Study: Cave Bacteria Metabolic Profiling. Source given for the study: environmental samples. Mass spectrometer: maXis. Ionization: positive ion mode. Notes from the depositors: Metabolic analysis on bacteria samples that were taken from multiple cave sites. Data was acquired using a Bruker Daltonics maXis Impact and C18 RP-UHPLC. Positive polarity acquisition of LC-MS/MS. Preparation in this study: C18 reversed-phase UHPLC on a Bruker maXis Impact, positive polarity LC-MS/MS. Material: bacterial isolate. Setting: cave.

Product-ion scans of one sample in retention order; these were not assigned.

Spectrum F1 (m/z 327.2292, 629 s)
- high (>50%): 327.230
- low (<15%): 230.863 325.213 284.292 111.114 81.069 95.087 261.908 115.966 116.992 147.087 149.099 53.007 145.068 156.092 269.170 131.068 220.882 144.138 195.875 207.215 228.890

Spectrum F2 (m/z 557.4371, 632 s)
- high (>50%): 557.437
- low (<15%): 133.067 554.240 263.154 389.165 413.259 370.218 182.046 555.461 193.081 418.232 287.237 336.228 311.265 340.162 345.195 225.115 152.011 333.192 360.186 198.062 242.844

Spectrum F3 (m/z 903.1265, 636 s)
- high (>50%): 903.125
- mid (15-50%): 901.613
- low (<15%): 447.289 795.558 157.123 679.454 487.322 437.195 158.125 175.134 620.037 797.555 206.140 503.310 83.050 295.936 389.247 117.095 389.281 115.112 901.317 737.506

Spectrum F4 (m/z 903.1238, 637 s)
- high (>50%): 903.126
- mid (15-50%): 175.135
- low (<15%): 901.621 621.419 447.294 389.246 679.466 738.506 853.571 505.339 564.378 157.103 244.166 795.549 255.155 736.479 332.285 506.350 448.297 680.461 117.090 894.680

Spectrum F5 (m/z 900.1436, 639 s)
- high (>50%): 563.379 186.125 175.132 621.412 117.090 737.500 157.100
- mid (15-50%): 215.145 505.329 564.379 853.584 796.544 389.248 622.418 447.297 738.515 244.167 680.474 679.456 157.120 623.428 331.209

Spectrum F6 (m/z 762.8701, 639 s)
- high (>50%): 496.336 737.495 409.266 117.091 525.349 438.290 186.125 437.190 215.140 438.781 447.288 351.230 526.354 115.077
- mid (15-50%): 583.901 389.256 554.884 467.310 563.372 175.132 233.174 197.115

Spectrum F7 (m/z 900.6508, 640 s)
- high (>50%): 447.294 389.254 505.338 679.461 117.092 186.126 233.176 621.421 175.133
- mid (15-50%): 737.512 157.121 215.146 854.591 563.374 622.428 157.103 795.542 564.389 429.289 503.317 108.085 99.083

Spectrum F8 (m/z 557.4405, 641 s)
- high (>50%): 557.438
- low (<15%): 179.039 267.020 244.151 107.052 343.234 271.930 191.013 114.097 389.072 123.017 251.142 387.159 263.136 283.169 293.218 405.166 325.168 555.211 255.054 252.129 555.429

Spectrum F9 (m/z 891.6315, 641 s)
- high (>50%): 117.091 99.082 389.254 505.333 157.125 175.131 447.294 795.536 621.421 429.279
- mid (15-50%): 563.380 331.209 176.140 186.125 726.500 679.459 738.511 662.459 680.477 853.580 737.506 445.287

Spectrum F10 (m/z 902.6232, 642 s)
- high (>50%): 902.624
- low (<15%): 505.336 563.377 186.124 621.418 389.252 447.293 99.078 737.501 795.540 679.460 233.174 117.090 564.383 215.146 622.429 853.590 175.131 900.129 738.505 273.182 331.212

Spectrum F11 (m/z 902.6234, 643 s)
- high (>50%): 902.621
- low (<15%): 186.127 563.374 737.494 505.334 389.251 117.092 233.173 853.583 175.133 503.315 447.292 622.418 621.416 795.540 679.458 564.376 738.501 680.471 215.146 115.075 157.102

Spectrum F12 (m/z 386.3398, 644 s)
- high (>50%): 386.341
- low (<15%): 97.028 371.310 123.118 189.170 93.072 357.302 170.153 189.958 253.209 287.239 219.891 164.020 219.016 356.288 133.101 326.128 375.923 241.119 276.191 281.131 212.027

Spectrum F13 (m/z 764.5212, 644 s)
- high (>50%): 764.523
- mid (15-50%): 762.527 467.307 641.430 525.340 467.813 505.336 554.368 680.460 157.099 621.409 409.267 438.285 408.263 737.506 233.176 175.132 180.867 679.460
- low (<15%): 389.247 497.859 381.257

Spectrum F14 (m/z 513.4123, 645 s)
- high (>50%): 513.412
- mid (15-50%): 256.264
- low (<15%): 283.265 469.377 343.218 90.980 308.284 257.267 373.243 345.179 236.062 155.846 184.981 301.143 349.099 170.995 186.151 329.180 444.147 496.096 157.025 175.003

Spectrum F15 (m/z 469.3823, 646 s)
- high (>50%): 469.385
- low (<15%): 199.024 287.173 101.059 337.166 327.230 288.181 140.073 307.099 104.970 183.048 234.194 251.129 279.229 165.018 249.026 223.104 295.120 404.085 425.159 241.079 291.172

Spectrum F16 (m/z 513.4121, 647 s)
- high (>50%): 513.413
- mid (15-50%): 470.377 256.262
- low (<15%): 343.215 174.157 399.114 453.339 469.375 209.206 307.040 283.264 118.089 371.241 296.279 348.197 169.009 181.953 188.076 232.072 385.301 401.237 345.223

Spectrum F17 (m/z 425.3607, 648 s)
- high (>50%): 425.362
- mid (15-50%): 199.026 189.005
- low (<15%): 170.998 191.018 173.010 131.002 201.027 149.009 169.009 176.984 359.211 172.993 184.985 155.006 209.084 142.999 144.992 245.058 203.028 167.033 343.200

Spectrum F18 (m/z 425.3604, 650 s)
- high (>50%): 425.358
- mid (15-50%): 174.990
- low (<15%): 173.010 215.058 192.998 172.987 341.197 176.986 167.038 165.026 181.054 221.083 167.022 170.994 131.000 171.035 178.992 189.007 379.215 359.201 189.064 191.000

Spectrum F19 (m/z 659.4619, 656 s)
- high (>50%): 659.462
- low (<15%): 420.254 419.253 491.275 566.373 273.216 210.101 141.133 237.123 276.039 657.469 243.207 249.195 436.238 401.157 323.261 365.133 644.516 313.298 191.171 267.103 283.262

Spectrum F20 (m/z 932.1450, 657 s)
- high (>50%): 932.142
- mid (15-50%): 505.329
- low (<15%): 447.286 186.119 563.368 159.138 795.538 679.456 215.141 621.405 264.177 679.978 157.106 175.133 273.188 449.309 235.157 331.207 389.254 854.597 448.296 137.110

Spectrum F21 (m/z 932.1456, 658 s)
- high (>50%): 932.143
- low (<15%): 186.126 853.567 737.499 175.133 563.373 447.290 302.204 679.464 206.144 621.406 930.635 389.248 177.123 795.539 796.540 506.332 215.142 430.281 911.612 797.526 912.631

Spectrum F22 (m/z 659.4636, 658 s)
- high (>50%): 659.461
- low (<15%): 657.462 519.276 389.177 119.085 343.196 419.250 203.138 368.316 184.978 626.821 247.203 296.223 313.196 420.257 177.112 217.125 336.126 200.031 284.266 333.006 465.120

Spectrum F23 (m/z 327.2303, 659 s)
- high (>50%): 327.230
- mid (15-50%): 215.888
- low (<15%): 235.894 325.215 217.889 220.870 228.894 233.899 116.971 210.883 115.965 238.879 192.875 216.894 240.873 218.888 262.900 245.873 217.199 230.866 100.959 325.297

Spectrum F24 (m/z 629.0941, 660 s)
- high (>50%): 629.094
- mid (15-50%): 389.249 621.423 467.808 117.094 380.238 467.312 563.380 447.295 351.235 525.848 327.228 331.211 448.300 496.341
- low (<15%): 505.337 542.960 249.063 409.269 251.133 409.305 352.234

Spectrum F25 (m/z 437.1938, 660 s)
- high (>50%): 437.191
- mid (15-50%): 313.167 189.008 171.001 177.113 303.123
- low (<15%): 115.965 219.028 143.003 243.077 191.008 365.994 132.106 195.075 245.073 435.394 203.978 355.264 379.130 268.066 333.174 377.286

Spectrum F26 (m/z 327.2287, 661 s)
- high (>50%): 327.230
- mid (15-50%): 233.898 325.211 215.888
- low (<15%): 238.879 210.882 220.867 192.875 261.891 245.881 126.967 243.882 115.965 217.887 240.873 246.904 253.904 222.866 235.898 184.987 202.864 203.864

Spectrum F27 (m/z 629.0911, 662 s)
- high (>50%): 629.091
- mid (15-50%): 447.299 563.377 621.423 612.920
- low (<15%): 380.251 351.222 186.122 313.199 350.214 496.323 622.416 467.304 409.270 331.206 352.718 389.244 408.777 168.036 357.205 195.150 98.107

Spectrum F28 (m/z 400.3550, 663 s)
- high (>50%): 400.357
- low (<15%): 313.146 186.981 284.258 355.183 173.022 192.117 164.106 165.124 358.177 189.982 133.973 317.172 136.998 148.013 199.000 310.303 174.991 172.133 357.241 212.206 279.061

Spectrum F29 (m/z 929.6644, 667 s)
- high (>50%): 679.457 563.377 447.294 505.335 175.130 117.092 186.126 564.374 233.174 389.246 853.584
- mid (15-50%): 157.105 99.076 157.123 273.189 911.620 621.416 795.548 390.242 680.464 737.502 473.162

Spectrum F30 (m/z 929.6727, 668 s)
- high (>50%): 795.544 157.103 117.089 679.485 175.134 186.125 505.341 447.289 737.505 157.121 853.591 563.380 389.249 273.182 621.423 854.589 158.127
- mid (15-50%): 207.162 656.968 834.502 157.164 911.605

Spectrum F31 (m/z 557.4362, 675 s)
- high (>50%): 557.435
- low (<15%): 517.374 84.080 309.206 371.220 209.085 517.189 375.141 251.740 233.072 343.226 197.187 228.062 351.184 150.978 319.176 321.143 498.111 185.037 80.952 283.010 302.150

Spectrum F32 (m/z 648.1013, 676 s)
- high (>50%): 648.104 646.488 645.484
- mid (15-50%): 505.334 351.251 445.126 313.191 351.210 525.366 468.309 327.225 603.431 371.240 563.384 186.122 506.342 496.306 411.138 174.077 439.864 338.179 380.245

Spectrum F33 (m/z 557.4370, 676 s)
- high (>50%): 557.434
- low (<15%): 231.212 329.237 361.211 382.036 233.187 161.077 378.806 345.127 449.354 554.312 115.962 320.217 392.818 285.960 302.215 346.942 374.189 90.978 207.011 223.138 347.139

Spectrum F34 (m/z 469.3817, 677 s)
- high (>50%): 469.383
- low (<15%): 174.988 195.010 375.240 337.166 95.086 427.274 221.094 265.064 104.007 397.216 146.917 107.092 191.000 313.276 386.211 342.174 118.974 148.037 167.037 257.107 353.277

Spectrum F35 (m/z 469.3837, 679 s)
- high (>50%): 469.384
- low (<15%): 466.530 225.044 174.986 339.185 301.213 405.228 172.983 173.996 227.147 467.250 467.540 163.011 187.008 336.082 137.128 244.221 273.169 126.972 217.037 401.164 170.993

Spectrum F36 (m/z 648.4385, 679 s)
- high (>50%): 648.436
- mid (15-50%): 645.491 447.294
- low (<15%): 115.079 506.327 429.279 380.245 505.341 438.792 438.283 525.847 496.331 321.242 563.366 186.123 255.154 132.053 342.234 157.101 503.325 389.256 536.331

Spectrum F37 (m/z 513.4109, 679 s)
- high (>50%): 513.409
- mid (15-50%): 256.262 283.258
- low (<15%): 90.976 169.107 356.123 327.228 474.261 168.098 409.134 469.365 345.208 145.020 257.270 271.988 336.812 250.159 116.992 229.239 284.253 101.072 131.000

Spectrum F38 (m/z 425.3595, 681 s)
- high (>50%): 425.359
- mid (15-50%): 189.003 170.997
- low (<15%): 156.981 173.010 200.997 341.198 199.029 167.036 196.070 179.006 177.004 169.001 185.011 187.027 213.040 158.040 169.027 183.012 227.153 198.996 174.991

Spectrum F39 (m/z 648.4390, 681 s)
- high (>50%): 648.438
- mid (15-50%): 645.488
- low (<15%): 646.493 409.267 389.252 117.093 621.420 322.706 390.250 525.352 612.410 545.370 342.220 380.243 371.237 380.744 321.242 438.287 175.092 563.374 248.164 186.133

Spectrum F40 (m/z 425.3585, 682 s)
- high (>50%): 425.359
- mid (15-50%): 174.987 201.019 130.999 199.029 170.995 187.002 341.195
- low (<15%): 158.995 185.008 167.036 189.007 181.047 116.981 225.096 196.066 200.990 186.980 215.066 154.993 382.211 155.037

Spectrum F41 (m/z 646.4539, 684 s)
- high (>50%): 447.288 621.418 505.329 563.367 467.316 157.124 351.221 409.265 468.313 313.198 619.384
- mid (15-50%): 389.325 506.350 157.102 409.772 270.315 438.287 176.131 604.797 401.264 380.245 611.906

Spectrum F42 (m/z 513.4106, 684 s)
- high (>50%): 513.411
- mid (15-50%): 256.264 283.262
- low (<15%): 343.227 511.413 116.076 181.052 182.037 228.233 257.262 311.296 475.400 227.081 255.227 298.025 316.055 389.200 459.282 181.949 328.837 410.877 284.266

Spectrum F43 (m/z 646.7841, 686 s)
- high (>50%): 438.286 621.419 157.104 175.134 409.769 350.219 447.294 429.280 505.331
- mid (15-50%): 563.374 467.306 273.184 313.194 409.263 115.074 496.871 488.343 87.040 389.253 380.241 325.174 445.274

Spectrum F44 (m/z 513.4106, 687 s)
- high (>50%): 513.411
- mid (15-50%): 283.264 256.265
- low (<15%): 274.274 284.269 182.145 289.069 88.076 511.343 273.153 137.073 240.980 181.087 281.175 443.145 232.033 233.154 350.102 343.210 270.191 238.079 199.020

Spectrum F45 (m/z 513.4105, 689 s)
- high (>50%): 513.409
- low (<15%): 256.263 343.213 284.259 283.262 228.234 95.084 280.059 347.128 77.039 211.098 465.209 315.186 511.154 511.356 400.074 409.058 205.128 327.225 87.983 270.707 274.277

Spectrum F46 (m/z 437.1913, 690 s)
- high (>50%): 437.191
- low (<15%): 305.133 327.227 170.992 95.088 314.174 143.024 260.218 369.121 132.103 241.872 108.045 262.036 199.027 211.145 185.011 199.076 120.975 160.005 255.123 270.159 187.005

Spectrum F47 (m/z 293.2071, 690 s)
- high (>50%): 115.964
- mid (15-50%): 117.959
- low (<15%): 211.947 229.954 128.962 247.967 98.967 135.971 92.953 263.144 155.977 185.963 207.018 284.990 159.995 177.128 208.861 161.095 116.973 119.954 109.103 248.975

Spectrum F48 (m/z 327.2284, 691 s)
- high (>50%): 327.228
- mid (15-50%): 233.903
- low (<15%): 238.876 215.890 228.898 235.890 117.958 126.969 325.209 192.873 243.883 241.869 115.964 265.892 220.869 261.891 231.864 232.858 102.094 217.888 202.869 194.869

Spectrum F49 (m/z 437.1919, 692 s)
- high (>50%): 437.194
- mid (15-50%): 177.004 156.984 303.119
- low (<15%): 267.110 132.105 405.232 234.075 193.050 203.018 246.963 334.121 107.967 315.186 382.029 189.000 116.071 133.101 195.049 311.292 158.025 395.251

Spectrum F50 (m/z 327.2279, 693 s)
- high (>50%): 327.228
- mid (15-50%): 233.900 220.866 210.884
- low (<15%): 215.890 115.964 192.871 243.880 221.860 238.878 117.958 261.900 230.863 212.878 235.897 217.885 232.858 325.211 202.871 174.863 98.960 222.861

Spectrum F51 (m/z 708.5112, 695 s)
- high (>50%): 551.327 607.390 663.452 495.265
- mid (15-50%): 608.392 664.455 552.331 496.269
- low (<15%): 439.202 665.461 609.397 553.334 497.273 383.137

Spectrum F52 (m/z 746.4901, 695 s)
- high (>50%): 607.391 495.263 551.327 663.452
- mid (15-50%): 664.454 608.392 552.331
- low (<15%): 496.269 439.204 86.097 84.044 685.424 607.491 609.397 553.334 497.269 440.206 665.452 247.213 608.322 686.437 552.380

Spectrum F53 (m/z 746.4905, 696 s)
- high (>50%): 495.264 551.329 607.390 663.456 552.331
- mid (15-50%): 608.394 496.268 439.203 84.045 664.447
- low (<15%): 373.236 666.463 135.086 551.389 440.200 665.458 604.544 86.106 434.257 405.133 550.264 578.086

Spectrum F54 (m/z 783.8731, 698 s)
- high (>50%): 783.871
- low (<15%): 342.220 737.482 447.289 291.212 157.101 379.237 496.328 583.386 679.483 124.088 438.287 525.857 467.304 181.953 670.458 117.093 389.251 621.405 612.909 175.133 409.266

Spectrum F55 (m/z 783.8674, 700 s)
- high (>50%): 783.869
- mid (15-50%): 467.304 554.375 380.245 157.101 438.288 525.353 409.266 613.410 124.086 117.091 438.784 621.419 583.389
- low (<15%): 99.082 313.702 583.901 622.426 371.235 175.131 233.173 778.029

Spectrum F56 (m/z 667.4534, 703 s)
- high (>50%): 667.454
- mid (15-50%): 467.304 563.374
- low (<15%): 505.338 117.092 409.264 467.808 438.284 389.253 447.299 371.237 283.263 583.902 233.170 496.415 437.200 603.414 625.291 316.293 331.206 115.076 629.104

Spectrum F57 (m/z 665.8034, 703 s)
- high (>50%): 380.242 409.270 447.291 563.382 389.248 496.837 564.387
- mid (15-50%): 117.090 554.365 215.145 438.287 621.409 524.344 467.306 552.325 468.314 233.173 380.751 525.349 467.534 496.330 662.439

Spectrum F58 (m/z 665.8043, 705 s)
- high (>50%): 117.093 409.266 447.295 505.337
- mid (15-50%): 351.223 506.340 622.423 438.279 496.833 467.806 487.323 563.378 387.219 365.139 554.374 621.418 438.797 331.199 632.940 380.246 373.239 467.304

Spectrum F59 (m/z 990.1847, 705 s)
- high (>50%): 990.185
- low (<15%): 186.120 117.090 389.257 175.126 853.559 621.427 679.462 157.105 564.374 244.166 158.133 562.337 99.080 313.196 719.469 293.705 97.102 293.201 563.377 783.532 554.432

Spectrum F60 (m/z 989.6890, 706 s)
- high (>50%): 989.686
- mid (15-50%): 621.414 563.376 679.459 853.606
- low (<15%): 622.421 447.294 737.505 117.094 175.133 911.624 912.624 302.205 87.046 173.154 99.080 854.572 677.433 157.103 186.125 505.334 917.973
